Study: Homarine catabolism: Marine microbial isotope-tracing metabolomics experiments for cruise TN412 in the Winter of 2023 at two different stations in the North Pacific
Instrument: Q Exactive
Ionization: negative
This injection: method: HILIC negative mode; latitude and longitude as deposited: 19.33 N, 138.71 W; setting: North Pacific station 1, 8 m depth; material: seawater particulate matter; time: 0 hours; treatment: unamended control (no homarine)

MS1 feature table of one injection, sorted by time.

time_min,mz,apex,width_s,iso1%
23.43,61.988,6.5e4,16,-
23.43,100.998,5.7e4,10,-
23.43,204.053,4.7e4,45,-
23.44,94.040,1.1e5,24,-
23.44,167.057,1.0e5,48,-
23.44,108.044,1.0e5,22,-
23.44,168.077,8.8e4,9,-
23.44,64.005,5.3e4,10,-
23.44,80.024,5.0e4,19,-
23.44,215.057,5.0e4,26,-
23.44,151.070,5.0e4,13,-
23.44,112.998,4.6e4,26,-
23.46,254.924,4.5e4,17,-
23.48,120.019,3.1e5,80,-
23.48,123.030,1.1e5,7,-
23.48,186.042,5.4e4,7,-
23.49,61.036,7.4e4,37,-
23.49,126.066,4.8e4,19,-
23.51,76.990,4.9e5,29,-
23.51,75.993,4.6e5,508,-
23.51,248.966,5.6e4,22,-
23.51,178.025,4.6e4,11,-
23.54,61.004,4.5e4,5,-
23.55,61.001,2.0e5,5,-
23.55,214.080,8.4e4,18,-
23.55,198.956,7.9e4,38,-
23.55,174.974,7.3e4,10,-
23.55,117.928,5.2e4,28,-
23.57,116.928,3.9e5,139,-
23.58,61.018,8.9e4,7,-
23.58,196.072,5.9e4,48,-
23.58,107.037,5.9e4,6,-
23.60,153.049,5.0e4,26,-
23.60,230.967,4.9e4,22,-
23.60,151.025,4.9e4,14,-
23.61,152.035,4.5e4,8,-
23.63,217.073,1.2e5,19,-
23.63,165.049,5.1e4,11,-
23.63,107.060,4.7e4,7,-
23.65,96.008,5.4e5,27,-
